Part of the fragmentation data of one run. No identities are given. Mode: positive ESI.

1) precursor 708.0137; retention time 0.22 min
[218.9842, 204] [296.9421, 345] [297.9460, 205] [332.9635, 348] [333.9637, 183] [402.9371, 190] [410.9231, 999] [411.9266, 542] [412.9230, 711] [413.9244, 213] [428.9321, 478] [429.9331, 302] [430.9302, 347] [446.9440, 374] [447.9447, 254] [448.9436, 255] [524.9016, 447] [525.9028, 312] [526.9009, 452] [527.9026, 256] [528.9014, 271] [602.0193, 516] [638.8839, 358] [639.8799, 281] [640.8834, 456] [641.8876, 212] [690.0020, 328] [708.0146, 404]

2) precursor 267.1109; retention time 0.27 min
[81.0448, 79] [84.0822, 150] [96.0470, 70] [97.0289, 110] [112.9922, 135] [113.0304, 66] [115.0233, 100] [122.0715, 771] [123.0729, 132] [124.9945, 59] [126.0383, 75] [130.0862, 169] [131.0014, 999] [133.0330, 177] [136.0621, 183] [138.0397, 68] [143.0128, 76] [144.0477, 307] [149.0123, 408] [150.0557, 74] [151.0025, 102] [152.0164, 65] [160.9681, 64] [161.0279, 59] [167.0209, 80] [173.0110, 68] [175.0436, 267] [177.0065, 164]

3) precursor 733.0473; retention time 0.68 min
[115.0360, 96] [131.0011, 248] [149.0120, 138] [167.0241, 48] [377.0183, 337] [602.0135, 66] [622.0291, 439] [623.0317, 123] [644.0093, 999] [645.0064, 155]

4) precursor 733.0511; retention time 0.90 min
[115.0365, 120] [131.0020, 149] [149.0110, 91] [377.0150, 200] [540.0088, 55] [602.0212, 65] [622.0275, 591] [623.0234, 83] [644.0091, 999] [645.0090, 109]

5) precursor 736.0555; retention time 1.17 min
[115.0383, 51] [131.0018, 209] [149.0147, 126] [377.0179, 81] [602.0295, 74] [622.0330, 476] [623.0259, 86] [644.0117, 999] [645.0147, 204]

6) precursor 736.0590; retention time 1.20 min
[115.0372, 96] [131.0020, 233] [149.0108, 63] [377.0147, 232] [622.0291, 498] [623.0307, 63] [644.0094, 999] [645.0155, 168]

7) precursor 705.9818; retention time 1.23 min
[582.0446, 42] [602.0248, 116] [644.0107, 999] [645.0165, 115] [705.9835, 213]

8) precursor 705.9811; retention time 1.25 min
[582.0212, 61] [602.0257, 104] [622.0330, 50] [644.0086, 999] [645.0164, 108] [646.0198, 61] [705.9865, 335]

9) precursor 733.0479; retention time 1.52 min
[115.0372, 58] [131.0034, 277] [149.0115, 159] [377.0164, 161] [622.0259, 379] [623.0345, 82] [644.0132, 999] [645.0120, 116]

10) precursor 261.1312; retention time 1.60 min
[98.0618, 32] [131.0026, 210] [146.0596, 35] [149.0120, 157] [166.9798, 23] [261.1310, 999]

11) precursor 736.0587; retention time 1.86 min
[115.0373, 50] [131.0017, 191] [149.0108, 88] [377.0156, 99] [602.0189, 53] [622.0299, 547] [623.0370, 124] [644.0128, 999] [645.0163, 143]

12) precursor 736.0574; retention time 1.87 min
[115.0382, 91] [131.0001, 160] [149.0140, 70] [377.0144, 125] [602.0240, 50] [622.0264, 480] [623.0162, 42] [644.0118, 999] [645.0101, 111]

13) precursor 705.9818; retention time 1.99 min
[582.0162, 74] [602.0228, 227] [622.0259, 60] [644.0108, 999] [645.0082, 153] [646.0106, 50] [705.9788, 218]

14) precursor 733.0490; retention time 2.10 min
[112.9921, 82] [115.0384, 111] [131.0017, 443] [149.0131, 154] [377.0135, 74] [602.0269, 154] [622.0281, 797] [623.0330, 135] [644.0089, 999]

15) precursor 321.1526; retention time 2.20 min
[131.0010, 65] [188.0659, 55] [303.1422, 999] [304.1456, 139] [321.1535, 365]

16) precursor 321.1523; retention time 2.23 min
[149.0107, 43] [211.0871, 41] [227.0119, 42] [303.1417, 999] [304.1431, 179] [321.1506, 147]

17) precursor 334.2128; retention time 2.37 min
[91.0546, 69] [119.0495, 121] [131.0007, 56] [146.0591, 59] [147.0449, 999] [148.0467, 90] [149.0565, 45] [154.0850, 71] [167.0201, 46] [171.1482, 65] [172.0856, 51] [173.1302, 58] [188.1769, 184] [204.1018, 810] [205.1098, 63] [286.1201, 58] [288.1304, 66] [303.1431, 569] [304.1450, 90] [332.1180, 58] [334.2131, 143]

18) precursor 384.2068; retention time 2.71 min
[89.0604, 32] [111.0423, 7] [133.0866, 31] [144.0772, 8] [145.0186, 10] [161.0664, 8] [163.0300, 6] [174.0729, 6] [177.1134, 13] [189.0434, 11] [196.0868, 6] [207.0557, 12] [218.1012, 9] [233.0712, 27] [234.0769, 7] [251.0824, 13] [259.0923, 5] [277.0969, 19] [321.1245, 11] [359.6862, 12] [381.1982, 22] [381.7006, 50] [382.1988, 18] [384.2063, 999]

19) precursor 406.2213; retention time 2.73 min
[87.0463, 5] [89.0610, 41] [133.0872, 29] [144.0786, 7] [145.0184, 7] [161.0667, 7] [163.0302, 8] [177.1133, 15] [189.0466, 14] [196.0875, 11] [207.0561, 10] [218.1008, 10] [233.0725, 21] [251.0845, 11] [277.0995, 20] [321.1258, 7] [365.1528, 6] [381.1983, 6] [381.7023, 7] [403.2116, 35] [403.7139, 56] [404.2133, 11] [404.7159, 6] [406.2209, 999]

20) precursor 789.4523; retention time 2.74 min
[789.4520, 999]

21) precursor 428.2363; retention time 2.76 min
[73.0301, 31] [80.0554, 18] [87.0452, 20] [89.0614, 147] [90.0650, 8] [102.0692, 31] [124.0828, 25] [131.0746, 7] [133.0877, 133] [134.0915, 11] [144.0786, 10] [146.0945, 6] [177.1152, 44] [189.0463, 11] [196.0889, 7] [207.0567, 8] [218.1011, 8] [233.0732, 22] [240.1139, 7] [251.0828, 7] [262.1289, 8] [277.1000, 15] [403.2140, 10] [403.7152, 9] [425.2275, 49] [425.7292, 45] [426.2287, 13] [428.2355, 999]

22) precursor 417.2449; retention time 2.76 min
[89.0611, 999] [102.0700, 44] [131.0719, 64] [133.0876, 952] [134.0918, 80] [144.0789, 153] [166.0903, 73] [175.1006, 43] [177.1146, 619] [180.0707, 41] [221.1415, 116] [265.1694, 44] [287.1498, 52] [303.1485, 41] [305.1587, 57] [331.1775, 54] [375.2064, 62] [391.2024, 46]

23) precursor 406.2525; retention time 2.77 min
[73.0303, 298] [80.0558, 212] [87.0459, 135] [89.0616, 999] [102.0689, 281] [115.0771, 52] [124.0813, 143] [131.0719, 63] [133.0876, 701] [151.0387, 54] [167.1075, 41] [177.1148, 268] [180.0703, 90] [185.1016, 45] [233.0748, 44]

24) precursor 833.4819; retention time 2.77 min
[833.4815, 999]

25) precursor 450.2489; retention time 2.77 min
[73.0299, 16] [80.0559, 13] [87.0457, 11] [89.0611, 104] [90.0646, 6] [102.0689, 26] [124.0824, 21] [131.0714, 7] [133.0878, 106] [134.0914, 7] [144.0784, 8] [146.0959, 5] [177.1147, 40] [189.0466, 6] [196.0891, 6] [218.1014, 5] [221.1419, 6] [233.0725, 12] [240.1144, 5] [251.0840, 6] [277.0999, 10] [425.2305, 10] [447.2403, 53] [447.7419, 39] [448.2413, 12] [450.2491, 999]

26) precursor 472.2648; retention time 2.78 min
[89.0614, 28] [133.0883, 32] [144.0797, 6] [177.1158, 18] [233.0728, 7] [277.1012, 6] [447.2408, 5] [469.2557, 41] [469.7572, 27] [470.2578, 10] [472.2648, 999]

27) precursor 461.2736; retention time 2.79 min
[87.0461, 41] [89.0616, 989] [90.0644, 42] [102.0695, 56] [131.0721, 65] [133.0885, 999] [134.0924, 71] [144.0791, 210] [166.0930, 91] [177.1152, 563] [178.1186, 67] [199.0964, 63] [221.1425, 151] [261.1338, 44] [287.1511, 70] [303.1456, 40] [305.1613, 46] [331.1794, 55] [375.2045, 49] [435.2262, 66] [458.2425, 55]

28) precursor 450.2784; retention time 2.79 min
[73.0300, 232] [80.0566, 182] [87.0461, 172] [89.0617, 993] [90.0653, 47] [102.0696, 225] [117.0926, 53] [123.0577, 152] [124.0828, 182] [131.0726, 40] [133.0886, 999] [134.0928, 75] [146.0978, 41] [177.1147, 195] [189.0483, 48] [233.0735, 44] [425.2297, 44] [447.2432, 217] [447.7429, 165] [448.2444, 54]

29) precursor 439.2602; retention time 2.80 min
[87.0447, 95] [89.0613, 598] [107.0870, 50] [109.1041, 56] [119.0903, 45] [120.0824, 62] [123.0574, 999] [124.0582, 70] [131.0043, 55] [133.0879, 886] [134.0894, 42] [137.0692, 45] [144.0797, 127] [166.0907, 49] [177.1154, 319] [178.1192, 43] [180.1038, 89] [221.1387, 97] [233.0753, 66] [287.1469, 49] [316.1873, 48] [322.1677, 60] [331.1801, 46] [391.1969, 50] [435.2214, 60] [436.2375, 42] [437.2466, 118] [437.3067, 508]

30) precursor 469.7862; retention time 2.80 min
[73.0303, 133] [80.0561, 155] [87.0461, 113] [89.0618, 888] [102.0696, 265] [103.0409, 95] [124.0833, 177] [131.0727, 62] [133.0882, 854] [144.0798, 56] [146.0962, 59] [156.0797, 54] [177.1149, 258] [277.0992, 52] [285.1644, 167] [343.1707, 220] [344.1785, 999] [345.1821, 216] [467.1410, 43] [468.2552, 99]

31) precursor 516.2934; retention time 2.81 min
[89.0621, 14] [133.0888, 20] [144.0800, 6] [177.1163, 12] [513.2848, 27] [513.7861, 20] [514.2869, 8] [516.2938, 999]

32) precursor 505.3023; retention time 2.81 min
[87.0466, 62] [89.0620, 888] [102.0699, 58] [131.0735, 56] [133.0887, 999] [134.0924, 86] [144.0798, 332] [166.0937, 114] [177.1161, 565] [178.1190, 56] [221.1432, 151] [287.1529, 41] [331.1807, 45] [391.2042, 45] [419.2337, 44] [435.2309, 52] [463.2618, 42] [479.2556, 45] [481.2690, 42] [502.2721, 97]

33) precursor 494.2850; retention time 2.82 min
[73.0306, 26] [80.0570, 20] [87.0460, 21] [89.0621, 129] [90.0653, 9] [102.0701, 45] [124.0832, 36] [131.0731, 8] [133.0886, 139] [134.0927, 8] [144.0798, 9] [146.0968, 8] [155.1029, 7] [177.1159, 50] [221.1448, 8] [233.0748, 7] [277.1024, 6] [491.2711, 31] [491.7730, 19] [492.2705, 11] [494.2801, 999]

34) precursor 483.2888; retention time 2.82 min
[87.0467, 80] [89.0621, 951] [90.0659, 58] [110.0733, 79] [124.0820, 58] [131.0729, 90] [133.0888, 999] [134.0928, 74] [144.0795, 263] [156.0801, 143] [166.0931, 93] [168.0680, 72] [177.1165, 565] [178.1199, 60] [199.0970, 60] [221.1436, 90] [287.1503, 72] [345.1516, 51] [349.1892, 60] [375.2068, 78] [391.1996, 57] [393.2186, 74] [435.2287, 51] [437.2445, 92] [438.3062, 69] [479.2564, 64] [480.2562, 125] [481.2719, 213]

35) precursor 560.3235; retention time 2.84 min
[89.0624, 12] [133.0896, 18] [144.0811, 7] [177.1169, 11] [557.3145, 21] [557.8164, 13] [558.3162, 6] [560.3234, 999]

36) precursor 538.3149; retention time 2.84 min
[73.0308, 12] [80.0570, 12] [87.0466, 13] [89.0625, 77] [102.0707, 27] [124.0840, 23] [131.0739, 5] [133.0895, 102] [134.0927, 7] [144.0801, 6] [146.0974, 8] [155.1030, 6] [177.1165, 34] [221.1429, 7] [535.2997, 22] [535.8026, 16] [536.3005, 6] [538.3098, 999]

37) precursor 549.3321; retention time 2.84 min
[87.0466, 71] [89.0624, 699] [90.0666, 42] [102.0712, 43] [124.0840, 49] [131.0739, 54] [133.0895, 999] [134.0923, 91] [144.0808, 361] [166.0941, 182] [177.1166, 576] [178.1204, 58] [188.1074, 74] [199.0990, 43] [221.1441, 161] [287.1546, 40] [331.1816, 51] [479.2575, 42] [516.2966, 56] [525.3033, 50] [545.8002, 60] [546.3021, 108] [546.8065, 49] [547.3050, 88]

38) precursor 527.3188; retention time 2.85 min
[87.0475, 81] [89.0628, 831] [102.0705, 48] [124.0834, 48] [131.0740, 47] [133.0893, 999] [134.0928, 78] [144.0803, 295] [166.0940, 160] [177.1170, 592] [178.1204, 44] [188.1097, 44] [221.1439, 128] [331.1815, 53] [349.1916, 52] [393.2188, 58] [435.2314, 57] [437.2455, 94] [481.2735, 110] [523.2861, 52] [524.2922, 118] [524.7903, 44] [525.3014, 180]

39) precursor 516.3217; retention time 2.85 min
[73.0310, 155] [80.0568, 150] [87.0463, 131] [89.0627, 713] [102.0703, 221] [124.0840, 213] [133.0896, 999] [134.0906, 44] [146.0970, 84] [155.1034, 73] [166.0927, 132] [177.1163, 244] [180.0693, 43] [199.0985, 52] [221.1427, 53] [265.0782, 83] [287.1546, 51] [391.2036, 65] [393.8812, 80] [394.2182, 85] [400.1449, 275] [401.1486, 102] [437.2458, 53] [463.2641, 50] [481.2739, 95] [513.2874, 147] [513.7870, 92] [514.2914, 69]

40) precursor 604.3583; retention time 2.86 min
[89.0635, 14] [133.0911, 24] [144.0826, 9] [166.0963, 6] [177.1194, 12] [601.3489, 20] [601.8517, 11] [602.3534, 6] [604.3586, 999]

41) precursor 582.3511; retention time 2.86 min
[73.0319, 11] [80.0579, 10] [87.0478, 11] [89.0636, 82] [102.0715, 27] [124.0858, 21] [133.0914, 111] [134.0951, 7] [144.0825, 7] [146.0995, 8] [155.1048, 10] [177.1188, 38] [221.1470, 6] [579.3361, 22] [579.8357, 13] [580.3391, 6] [582.3446, 999]

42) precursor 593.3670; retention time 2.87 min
[87.0480, 57] [89.0635, 735] [102.0720, 41] [117.0952, 45] [122.0686, 46] [124.0863, 50] [131.0753, 48] [133.0912, 999] [134.0945, 76] [144.0825, 462] [166.0964, 228] [177.1191, 565] [178.1225, 58] [188.1109, 115] [221.1471, 156] [265.1758, 43] [435.2380, 40] [523.2908, 42] [560.3312, 68] [560.8306, 53] [569.3381, 48] [589.8350, 157] [590.3387, 228] [590.8407, 75] [591.3370, 78]

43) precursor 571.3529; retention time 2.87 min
[87.0478, 62] [89.0637, 761] [122.0702, 46] [124.0857, 73] [131.0757, 50] [133.0914, 999] [134.0953, 60] [144.0827, 347] [166.0961, 195] [175.1039, 42] [177.1192, 523] [178.1218, 42] [188.1113, 90] [210.1251, 42] [221.1462, 177] [331.1888, 48] [375.2164, 52] [391.2092, 41] [393.2235, 47] [437.2536, 47] [481.2786, 60] [525.3055, 79] [538.3117, 43] [567.3220, 46] [567.8220, 97] [568.3269, 183] [568.8267, 74] [569.3348, 160]

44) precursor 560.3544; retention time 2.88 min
[73.0319, 91] [80.0576, 116] [87.0478, 102] [89.0637, 818] [90.0674, 51] [102.0714, 297] [124.0853, 243] [131.0745, 47] [133.0909, 999] [134.0944, 76] [144.0820, 54] [146.0993, 65] [155.1044, 90] [177.1199, 288] [221.1458, 48] [233.0771, 46] [265.0792, 47] [349.1973, 54] [393.2234, 53] [400.1525, 311] [401.1530, 79] [413.1637, 43] [423.2491, 65] [437.9184, 46] [525.3071, 58] [557.3222, 91] [557.8207, 67] [558.3140, 63]

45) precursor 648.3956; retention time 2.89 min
[89.0648, 25] [102.0730, 5] [124.0873, 7] [133.0931, 41] [144.0843, 11] [166.0987, 7] [177.1219, 21] [645.3856, 20] [645.8871, 13] [646.3905, 6] [648.3955, 999]

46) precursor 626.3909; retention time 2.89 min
[73.0328, 70] [80.0591, 100] [87.0491, 105] [89.0648, 701] [102.0732, 197] [124.0873, 232] [131.0774, 60] [133.0930, 999] [134.0961, 62] [144.0845, 116] [146.1008, 89] [155.1075, 136] [166.0995, 81] [177.1215, 398] [221.1503, 97] [541.0366, 76] [623.0645, 733] [623.3713, 210] [623.8735, 132] [624.0671, 209] [624.3756, 48]

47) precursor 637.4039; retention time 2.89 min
[87.0488, 59] [89.0649, 637] [102.0730, 43] [117.0970, 51] [122.0701, 41] [124.0872, 55] [131.0778, 51] [133.0931, 999] [134.0963, 80] [144.0847, 419] [166.0985, 258] [175.1047, 51] [177.1216, 571] [178.1244, 61] [188.1128, 97] [210.1272, 45] [221.1499, 184] [265.1781, 44] [345.1632, 206] [479.2686, 41] [604.3672, 71] [604.8685, 52] [613.3707, 40] [633.8716, 308] [634.3737, 296] [634.8773, 86] [635.3773, 77]

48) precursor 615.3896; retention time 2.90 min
[87.0490, 70] [89.0650, 557] [102.0730, 55] [124.0857, 50] [133.0932, 826] [134.0963, 75] [144.0847, 286] [166.0986, 221] [177.1218, 484] [178.1245, 69] [188.1139, 88] [202.0962, 59] [221.1503, 179] [313.1690, 81] [321.1742, 90] [325.1695, 91] [331.1914, 48] [365.1666, 999] [366.1691, 281] [367.1794, 59] [489.2505, 51] [490.2571, 236] [491.2580, 83] [569.3404, 90] [611.8597, 227] [612.3622, 250] [612.8612, 83] [613.3316, 859]

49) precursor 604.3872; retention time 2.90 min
[73.0334, 113] [80.0589, 115] [87.0490, 169] [89.0645, 851] [102.0739, 251] [124.0873, 281] [133.0932, 999] [144.0851, 67] [146.1021, 160] [151.0473, 113] [155.1073, 78] [166.0973, 66] [177.1218, 311] [221.1504, 78] [265.0817, 103] [301.1727, 62] [343.1835, 126] [359.1776, 110] [400.1554, 537] [401.1619, 92] [413.1663, 143] [464.2422, 116] [467.2686, 65] [482.2565, 60] [525.3136, 62] [601.3511, 182] [601.8318, 106] [602.3328, 86]

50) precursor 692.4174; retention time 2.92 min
[80.0581, 5] [87.0480, 8] [89.0637, 53] [102.0717, 16] [124.0859, 19] [133.0915, 92] [134.0950, 8] [144.0829, 14] [146.0999, 8] [155.1060, 11] [166.0965, 11] [175.1034, 6] [177.1194, 44] [188.1101, 6] [221.1476, 10] [689.4056, 20] [689.9086, 14] [690.4083, 7] [692.4155, 999]

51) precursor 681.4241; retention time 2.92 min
[87.0480, 63] [89.0638, 663] [102.0706, 42] [124.0858, 68] [131.0756, 76] [133.0915, 999] [134.0952, 74] [144.0827, 573] [166.0967, 318] [175.1023, 57] [177.1192, 588] [178.1220, 52] [188.1104, 123] [199.1039, 43] [210.1254, 69] [221.1481, 173] [265.1756, 65] [311.0934, 74] [369.2411, 47] [613.3647, 54] [648.3879, 85] [648.8914, 72] [677.8930, 373] [678.3934, 410] [678.8967, 169] [679.3967, 109]
